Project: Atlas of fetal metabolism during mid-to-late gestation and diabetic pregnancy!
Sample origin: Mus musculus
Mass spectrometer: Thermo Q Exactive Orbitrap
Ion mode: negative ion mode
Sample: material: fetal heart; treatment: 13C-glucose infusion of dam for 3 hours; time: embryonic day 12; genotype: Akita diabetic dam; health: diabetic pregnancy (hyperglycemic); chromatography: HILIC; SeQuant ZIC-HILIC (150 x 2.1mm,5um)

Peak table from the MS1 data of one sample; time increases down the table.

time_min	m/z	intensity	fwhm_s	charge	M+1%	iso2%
23.05	349.991	9.9e3	55	-	-	-
23.05	141.018	9.4e3	79	-	-	-
23.11	114.935	5.5e4	78	-	-	-
23.11	163.111	3.3e4	20	-	-	-
23.11	233.190	3.0e4	13	-	-	-
23.11	116.933	2.6e4	121	-	-	-
23.11	221.181	2.5e4	27	-	-	-
23.11	183.080	1.3e4	13	-	-	-
23.11	124.006	1.3e4	125	-	-	-
23.11	219.138	1.1e4	38	-	-	-
23.11	108.020	9.7e3	16	-	-	-
23.16	118.007	1.4e4	283	-	-	-
23.16	121.064	1.4e4	31	-	-	-
23.16	393.955	1.3e4	54	-	-	-
23.16	101.979	1.2e4	72	-	-	-
23.16	126.903	1.1e4	129	-	-	-
23.16	252.031	1.0e4	86	-	-	-
23.22	120.044	2.8e4	34	-	-	-
23.22	290.901	2.0e4	98	-	-	-
23.22	146.964	1.4e4	27	-	-	-
23.22	226.924	1.2e4	92	-	-	-
23.27	182.954	1.3e5	106	-	-	-
23.27	254.075	1.1e4	35	-	-	-
23.34	182.934	1.1e5	73	-	-	-
23.34	184.931	3.7e4	81	-	-	-
23.34	182.941	2.0e4	100	-	-	-
23.34	94.969	1.0e4	167	-	-	-
23.34	72.008	9.6e3	146	-	-	-
23.39	182.955	1.4e5	144	-	-	-
23.39	360.886	1.3e4	231	-	-	-
23.39	240.903	1.0e4	46	-	-	-
23.45	224.929	2.9e4	121	-	-	-
23.45	166.075	1.7e4	50	-	-	-
23.45	146.986	1.1e4	237	-	-	-
23.51	182.896	5.7e4	25	-	-	-
23.51	184.951	4.3e4	83	-	-	-
23.51	167.052	2.2e4	93	-	-	-
23.57	184.892	2.0e4	40	-	-	-
23.57	186.516	1.7e4	50	-	-	-
23.57	99.007	1.2e4	66	-	-	-
23.63	184.936	9.2e4	67	-	-	-
23.63	376.037	1.1e4	84	-	-	-
23.69	373.980	1.3e4	216	-	-	-
23.75	336.897	1.7e4	136	-	-	-
23.81	396.024	4.7e4	154	-	-	-
23.81	374.042	2.2e4	140	-	-	-
23.81	167.106	1.0e4	43	-	-	-
23.87	186.932	3.2e4	139	-	-	-
23.87	166.060	2.2e4	80	-	-	-
23.93	182.996	4.1e4	122	-	-	-
23.93	183.028	3.9e4	32	-	-	-
23.93	182.894	2.4e4	29	-	-	-
23.93	109.940	1.9e4	101	-	-	-
23.93	136.941	1.2e4	137	-	-	-
23.93	411.088	1.2e4	126	-	-	-
23.93	267.108	1.1e4	130	-	-	-
24.00	169.085	1.9e4	94	-	-	-
24.00	141.936	1.5e4	129	-	-	-
24.00	294.178	1.1e4	101	-	-	-
24.05	139.936	5.8e4	126	-	-	-
24.05	398.019	2.2e4	151	-	-	-
24.05	275.934	1.4e4	179	-	-	-
24.05	258.112	9.5e3	22	-	-	-
24.05	135.961	9.5e3	29	-	-	-
24.11	200.910	1.5e4	135	-	-	-
24.11	248.580	1.3e4	203	-	-	-
24.11	288.120	1.1e4	80	-	-	-
24.11	99.006	9.7e3	36	-	-	-
24.18	258.920	5.4e4	186	-	-	-
24.18	166.045	2.2e4	163	-	-	-
24.18	77.013	1.4e4	71	-	-	-
24.18	172.096	1.3e4	207	-	-	-
24.18	148.060	1.1e4	367	-	-	-
24.18	139.038	9.5e3	33	-	-	-
24.24	470.006	1.5e4	165	-	-	-
24.24	213.148	9.9e3	211	-	-	-
24.30	106.039	3.0e4	22	-	-	-
24.30	166.031	1.8e4	44	-	-	-
24.30	242.960	1.3e4	91	-	-	-
24.30	97.028	9.6e3	40	-	-	-
24.35	184.952	4.3e4	113	-	-	-
24.35	114.935	3.8e4	135	-	-	-
24.35	183.030	3.2e4	54	-	-	-
24.35	269.102	1.3e4	245	-	-	-
24.35	184.978	1.1e4	26	-	-	-
24.35	168.101	1.1e4	104	-	-	-
24.35	184.097	1.0e4	130	-	-	-
24.35	96.991	9.7e3	143	-	-	-
24.35	137.026	9.4e3	144	-	-	-
24.42	77.013	1.7e4	36	-	-	-
24.48	182.946	4.5e4	18	-	-	-
24.48	166.064	2.2e4	271	-	-	-
24.48	297.916	1.3e4	231	-	-	-
24.48	166.038	1.2e4	65	-	-	-
24.48	136.990	1.0e4	113	-	-	-
24.54	280.902	1.1e4	175	-	-	-
24.54	299.912	9.7e3	90	-	-	-
24.60	197.956	2.7e4	193	-	-	-
24.60	104.998	1.3e4	213	-	-	-
24.60	134.971	1.0e4	69	-	-	-
24.60	194.081	1.0e4	114	-	-	-
24.66	116.927	5.8e4	15	-	-	-
24.66	165.996	1.1e4	32	-	-	-
24.66	163.986	1.1e4	183	-	-	-
24.72	276.930	3.8e4	175	-	-	-
24.72	99.006	1.1e4	83	-	-	-
24.72	199.144	1.0e4	65	-	-	-
24.72	194.117	9.9e3	108	-	-	-
24.78	167.052	2.7e4	65	-	-	-
24.78	164.982	2.3e4	151	-	-	-
24.78	257.923	1.3e4	183	-	-	-
24.78	199.132	1.2e4	215	-	-	-
24.78	187.132	1.1e4	158	-	-	-
24.84	182.980	5.4e4	29	-	-	-
24.84	184.977	1.6e4	43	-	-	-
24.84	184.943	1.5e4	90	-	-	-
24.84	379.136	1.1e4	22	-	-	-
24.90	184.986	4.0e4	61	-	-	-
24.96	118.902	1.1e4	85	-	-	-
24.96	88.047	1.0e4	186	-	-	-
25.02	199.952	1.4e4	200	-	-	-
25.08	182.934	1.2e5	96	-	-	-
25.08	184.931	3.9e4	57	-	-	-
25.08	166.028	2.3e4	83	-	-	-
25.14	183.027	6.2e4	40	-	-	-
25.14	77.013	1.9e4	53	-	-	-
25.20	302.926	1.1e4	40	-	-	-
25.26	182.955	1.5e5	165	-	-	-
25.26	182.956	1.4e5	58	-	-	-
25.26	184.951	4.8e4	104	-	-	-
25.26	105.018	9.4e3	78	-	-	-
25.32	182.981	3.8e4	53	-	-	-
25.32	169.085	2.0e4	136	-	-	-
25.32	182.894	1.5e4	40	-	-	-
25.32	91.029	1.1e4	43	-	-	-
25.32	95.012	1.0e4	82	-	-	-
25.32	242.219	9.5e3	25	-	-	-
25.38	167.052	2.7e4	43	-	-	-
25.38	100.002	9.7e3	42	-	-	-
25.44	183.030	5.5e4	11	-	-	-
25.44	166.060	2.7e4	28	-	-	-
25.49	124.039	1.1e4	104	-	-	-
25.61	91.029	9.6e3	35	-	-	-
25.79	182.897	5.8e4	39	-	-	-
25.79	184.952	4.2e4	100	-	-	-
25.84	182.998	3.5e4	35	-	-	-
25.84	168.029	9.8e3	248	-	-	-
25.91	157.060	9.6e3	46	-	-	-
25.91	221.081	9.4e3	39	-	-	-
25.96	184.988	4.1e4	56	-	-	-
25.96	166.045	2.4e4	129	-	-	-
25.96	166.060	2.2e4	28	-	-	-
25.96	141.018	1.1e4	161	-	-	-
25.96	290.901	9.6e3	71	-	-	-
26.02	106.039	4.9e4	14	-	-	-
26.02	182.927	3.9e4	60	-	-	-
26.02	166.076	2.7e4	92	-	-	-
26.08	182.995	4.3e4	63	-	-	-
26.08	79.955	4.0e4	233	-	-	-
26.14	184.994	1.5e4	130	-	-	-
26.14	310.876	1.2e4	53	-	-	-
26.14	184.991	1.0e4	32	-	-	-
26.20	166.060	2.4e4	28	-	-	-
26.26	186.075	9.5e3	28	-	-	-
26.31	258.112	1.1e4	180	-	-	-
26.38	182.898	4.6e4	24	-	-	-
26.49	184.985	3.1e4	21	-	-	-
26.49	166.045	2.4e4	39	-	-	-
26.49	83.023	1.2e4	35	-	-	-
26.49	179.070	1.0e4	109	-	-	-
26.49	227.164	9.8e3	123	-	-	-
26.55	182.955	1.4e5	84	-	-	-
26.61	182.983	2.3e4	62	-	-	-
26.67	182.929	5.7e4	38	-	-	-
26.67	184.925	1.5e4	188	-	-	-
26.73	183.028	8.5e4	17	-	-	-
26.73	182.998	3.8e4	24	-	-	-
26.73	106.039	2.5e4	45	-	-	-
26.78	182.945	4.9e4	80	-	-	-
26.78	97.039	1.0e4	214	-	-	-
26.84	184.892	1.7e4	62	-	-	-
26.90	182.955	1.4e5	80	-	-	-
26.90	184.951	4.5e4	111	-	-	-
26.96	182.996	4.4e4	14	-	-	-
26.96	184.979	1.7e4	34	-	-	-
26.96	166.083	1.0e4	53	-	-	-
27.01	167.052	3.5e4	66	-	-	-
27.01	166.068	1.2e4	62	-	-	-
27.07	182.926	1.9e4	21	-	-	-
27.13	182.894	2.7e4	34	-	-	-
27.19	166.076	2.7e4	52	-	-	-
27.19	182.922	1.2e4	45	-	-	-
27.24	166.045	2.9e4	59	-	-	-
27.24	183.030	2.6e4	28	-	-	-
27.41	184.985	2.3e4	24	-	-	-
27.41	184.993	1.7e4	27	-	-	-
27.41	309.169	1.0e4	41	-	-	-
27.47	167.052	2.9e4	27	-	-	-
27.64	182.896	5.5e4	14	-	-	-
27.64	166.064	2.0e4	38	-	-	-
27.70	183.029	8.4e4	14	-	-	-
27.81	167.052	2.6e4	21	-	-	-
